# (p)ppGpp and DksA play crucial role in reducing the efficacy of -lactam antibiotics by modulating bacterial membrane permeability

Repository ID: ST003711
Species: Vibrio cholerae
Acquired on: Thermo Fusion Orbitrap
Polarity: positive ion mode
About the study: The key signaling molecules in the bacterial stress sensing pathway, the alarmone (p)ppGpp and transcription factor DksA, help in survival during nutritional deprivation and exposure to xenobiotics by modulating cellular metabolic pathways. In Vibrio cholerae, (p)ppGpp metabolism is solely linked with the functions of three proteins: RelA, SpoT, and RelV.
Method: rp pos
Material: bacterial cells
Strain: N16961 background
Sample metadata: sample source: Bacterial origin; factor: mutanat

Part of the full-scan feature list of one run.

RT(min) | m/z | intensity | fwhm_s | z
0.13 | 225.148 | 3.1e3 | 7 | -
0.16 | 120.020 | 4.6e3 | 14 | -
0.16 | 465.128 | 3.5e3 | 23 | -
0.16 | 217.159 | 3.2e3 | 18 | -
0.19 | 223.160 | 6.0e3 | 18 | -
0.19 | 72.081 | 3.0e3 | 12 | -
0.22 | 277.265 | 6.7e3 | 23 | -
0.22 | 203.059 | 3.8e3 | 11 | -
0.25 | 175.148 | 4.3e3 | 19 | -
0.25 | 178.964 | 3.0e3 | 18 | -
0.25 | 203.143 | 3.0e3 | 16 | -
0.25 | 104.079 | 2.9e3 | 23 | -
0.28 | 144.110 | 4.0e3 | 16 | -
0.28 | 251.237 | 3.2e3 | 21 | -
0.31 | 100.112 | 3.6e3 | 16 | -
0.31 | 299.198 | 3.2e3 | 18 | -
0.34 | 241.205 | 3.4e3 | 11 | -
0.34 | 225.149 | 3.3e3 | 12 | -
0.34 | 267.268 | 3.2e3 | 18 | -
0.34 | 143.082 | 3.0e3 | 14 | -
0.34 | 195.100 | 2.9e3 | 18 | -
0.37 | 163.039 | 3.7e3 | 16 | -
0.37 | 201.112 | 2.9e3 | 14 | -
0.40 | 130.965 | 1.6e4 | 23 | -
0.40 | 131.951 | 3.8e3 | 23 | -
0.40 | 197.117 | 2.8e3 | 19 | -
0.40 | 97.029 | 2.5e3 | 11 | -
0.43 | 121.008 | 2.2e4 | 21 | -
0.43 | 450.114 | 4.1e3 | 9 | -
0.43 | 241.253 | 4.1e3 | 16 | -
0.43 | 83.049 | 3.7e3 | 12 | -
0.43 | 161.970 | 3.6e3 | 19 | -
0.43 | 594.158 | 3.3e3 | 16 | -
0.43 | 239.149 | 3.2e3 | 18 | -
0.43 | 100.039 | 3.1e3 | 9 | -
0.43 | 70.065 | 3.0e3 | 9 | -
0.43 | 211.133 | 2.7e3 | 11 | -
0.46 | 359.316 | 3.3e3 | 11 | -
0.52 | 146.165 | 1.7e4 | 7 | -
0.55 | 166.986 | 2.1e4 | 5 | -
0.55 | 69.070 | 6.7e3 | 9 | -
0.60 | 301.141 | 3.3e4 | 9 | -
0.60 | 185.115 | 2.9e4 | 9 | -
0.60 | 441.298 | 2.9e4 | 12 | -
0.60 | 225.183 | 2.3e4 | 14 | -
0.60 | 193.119 | 1.7e4 | 14 | -
0.69 | 195.003 | 3.5e4 | 7 | -
0.72 | 118.086 | 3.7e4 | 5 | -
0.72 | 302.064 | 2.7e4 | 7 | -
0.72 | 243.027 | 1.9e4 | 9 | -
0.75 | 291.130 | 3.4e4 | 7 | -
0.75 | 284.053 | 2.7e4 | 7 | -
0.75 | 360.069 | 1.8e4 | 7 | -
0.75 | 275.135 | 1.3e4 | 7 | -
0.75 | 137.060 | 4.4e3 | 27 | -
0.78 | 320.145 | 2.8e4 | 9 | -
0.78 | 207.098 | 1.6e4 | 7 | -
0.78 | 652.053 | 1.4e4 | 12 | -
0.78 | 113.023 | 1.2e4 | 7 | -
0.78 | 119.086 | 1.2e4 | 21 | -
0.78 | 485.064 | 1.2e4 | 9 | -
0.78 | 405.010 | 1.2e4 | 11 | -
0.78 | 186.076 | 1.1e4 | 7 | -
0.78 | 167.107 | 9.6e3 | 69 | -
0.78 | 146.081 | 7.0e3 | 23 | -
0.78 | 73.029 | 5.5e3 | 14 | -
0.81 | 127.039 | 3.8e4 | 7 | -
0.81 | 429.090 | 3.2e4 | 11 | -
0.81 | 145.050 | 3.0e4 | 9 | -
0.81 | 586.196 | 2.3e4 | 7 | -
0.81 | 97.029 | 2.3e4 | 9 | -
0.81 | 144.066 | 2.1e4 | 11 | -
0.81 | 423.064 | 2.1e4 | 7 | -
0.81 | 85.029 | 1.9e4 | 11 | -
0.81 | 203.086 | 1.1e4 | 11 | -
0.81 | 141.091 | 1.0e4 | 14 | -
0.81 | 203.081 | 6.1e3 | 11 | -
0.84 | 346.041 | 3.1e4 | 7 | -
0.84 | 276.119 | 3.1e4 | 7 | -
0.84 | 246.127 | 2.9e4 | 5 | -
0.84 | 427.077 | 2.4e4 | 7 | -
0.84 | 522.089 | 2.4e4 | 7 | -
0.84 | 245.113 | 2.3e4 | 5 | -
0.84 | 339.070 | 2.1e4 | 5 | -
0.84 | 343.123 | 2.0e4 | 9 | -
0.84 | 851.264 | 2.0e4 | 7 | -
0.84 | 163.060 | 1.2e4 | 9 | -
0.84 | 291.119 | 1.2e4 | 14 | -
0.84 | 217.107 | 6.2e3 | 37 | -
0.84 | 159.064 | 5.7e3 | 35 | -
0.87 | 102.091 | 1.4e4 | 138 | -
0.87 | 404.127 | 4.8e3 | 51 | -
0.90 | 204.992 | 1.8e4 | 11 | -
0.90 | 334.996 | 1.7e4 | 9 | -
0.90 | 203.004 | 1.3e4 | 11 | -
0.90 | 217.032 | 1.2e4 | 7 | -
0.90 | 237.079 | 1.1e4 | 39 | -
0.90 | 298.952 | 6.5e3 | 11 | -
0.93 | 293.008 | 2.9e4 | 11 | -
0.93 | 172.985 | 1.2e4 | 9 | -
0.93 | 176.997 | 7.3e3 | 9 | -
0.96 | 306.997 | 3.2e4 | 11 | -
0.96 | 403.128 | 2.1e4 | 46 | -
0.96 | 441.019 | 1.3e4 | 7 | -
0.96 | 234.954 | 1.2e4 | 9 | -
0.96 | 321.962 | 1.2e4 | 7 | -
0.96 | 291.020 | 1.2e4 | 9 | -
0.96 | 322.970 | 1.2e4 | 7 | -
0.96 | 170.042 | 9.1e3 | 7 | -
0.96 | 190.986 | 8.0e3 | 9 | -
0.99 | 189.073 | 1.5e4 | 12 | -
0.99 | 233.946 | 1.4e4 | 11 | -
0.99 | 127.075 | 1.4e4 | 204 | -
0.99 | 174.087 | 1.0e4 | 12 | -
0.99 | 322.993 | 8.4e3 | 53 | -
0.99 | 197.053 | 5.8e3 | 9 | -
0.99 | 445.002 | 5.4e3 | 11 | -
0.99 | 272.985 | 5.2e3 | 9 | -
0.99 | 191.972 | 4.9e3 | 18 | -
0.99 | 237.185 | 4.7e3 | 14 | -
0.99 | 306.243 | 2.8e3 | 12 | -
1.02 | 245.113 | 2.3e4 | 9 | -
1.02 | 246.127 | 2.3e4 | 14 | -
1.02 | 139.054 | 6.2e3 | 7 | -
1.02 | 369.007 | 5.8e3 | 11 | -
1.02 | 136.105 | 5.5e3 | 85 | -
1.02 | 100.112 | 5.3e3 | 174 | -
1.02 | 239.237 | 5.2e3 | 25 | -
1.02 | 193.122 | 5.1e3 | 9 | -
1.02 | 171.102 | 4.6e3 | 23 | -
1.02 | 477.146 | 4.3e3 | 53 | -
1.05 | 80.021 | 2.6e4 | 9 | -
1.05 | 240.988 | 2.1e4 | 7 | -
1.05 | 180.984 | 1.4e4 | 9 | -
1.05 | 178.946 | 1.2e4 | 9 | -
1.05 | 194.990 | 8.4e3 | 9 | -
1.05 | 341.003 | 8.1e3 | 53 | -
1.05 | 130.159 | 6.4e3 | 12 | -
1.05 | 119.070 | 4.5e3 | 14 | -
1.05 | 181.029 | 4.5e3 | 30 | -
1.05 | 280.097 | 3.3e3 | 9 | -
1.08 | 162.974 | 3.1e4 | 9 | -
1.08 | 196.100 | 2.8e4 | 9 | -
1.08 | 339.070 | 2.2e4 | 9 | -
1.08 | 233.157 | 1.3e4 | 9 | -
1.08 | 506.099 | 1.1e4 | 7 | -
1.08 | 260.197 | 9.5e3 | 12 | -
1.08 | 191.049 | 6.9e3 | 7 | -
1.08 | 76.039 | 6.1e3 | 27 | -
1.08 | 225.043 | 5.5e3 | 27 | -
1.08 | 192.105 | 5.2e3 | 12 | -
1.08 | 109.076 | 4.6e3 | 32 | -
1.08 | 468.029 | 3.8e3 | 11 | -
1.11 | 487.179 | 2.0e4 | 12 | -
1.11 | 392.337 | 1.1e4 | 7 | -
1.11 | 267.059 | 7.9e3 | 11 | -
1.11 | 991.335 | 7.9e3 | 7 | -
1.11 | 317.212 | 7.7e3 | 9 | -
1.11 | 129.102 | 5.8e3 | 11 | -
1.11 | 392.034 | 5.7e3 | 16 | -
1.11 | 174.128 | 4.1e3 | 14 | -
1.11 | 103.039 | 3.8e3 | 18 | -
1.14 | 189.123 | 2.4e4 | 14 | -
1.14 | 130.086 | 1.2e4 | 21 | -
1.14 | 696.118 | 1.2e4 | 7 | -
1.14 | 259.093 | 1.0e4 | 9 | -
1.14 | 121.017 | 4.3e3 | 55 | -
1.14 | 164.985 | 4.2e3 | 41 | -
1.14 | 617.195 | 3.2e3 | 18 | -
1.17 | 441.111 | 3.7e4 | 9 | -
1.17 | 190.013 | 3.5e4 | 9 | -
1.17 | 373.105 | 2.6e4 | 190 | -
1.17 | 386.047 | 2.2e4 | 9 | -
1.17 | 499.120 | 2.1e4 | 11 | -
1.17 | 371.036 | 1.9e4 | 11 | -
1.17 | 125.038 | 1.9e4 | 35 | -
1.17 | 266.075 | 1.7e4 | 21 | -
1.17 | 695.134 | 1.5e4 | 9 | -
1.17 | 153.054 | 1.5e4 | 5 | -
1.17 | 137.046 | 1.4e4 | 11 | -
1.17 | 217.130 | 1.4e4 | 12 | -
1.17 | 221.059 | 1.1e4 | 7 | -
1.17 | 141.091 | 1.1e4 | 18 | -
1.17 | 350.156 | 9.7e3 | 11 | -
1.17 | 192.159 | 9.5e3 | 11 | -
1.17 | 219.134 | 8.6e3 | 7 | -
1.17 | 382.172 | 8.2e3 | 9 | -
1.17 | 189.087 | 7.7e3 | 7 | -
1.17 | 327.068 | 7.1e3 | 9 | -
1.17 | 302.100 | 6.9e3 | 11 | -
1.17 | 717.116 | 5.8e3 | 7 | -
1.17 | 153.034 | 5.1e3 | 27 | -
1.17 | 382.128 | 4.9e3 | 12 | -
1.17 | 468.102 | 4.8e3 | 11 | -
1.17 | 288.225 | 4.7e3 | 19 | -
1.17 | 175.112 | 3.5e3 | 14 | -
1.20 | 187.060 | 3.3e4 | 7 | -
1.20 | 127.039 | 2.2e4 | 9 | -
1.20 | 196.987 | 1.8e4 | 7 | -
1.20 | 211.069 | 1.7e4 | 9 | -
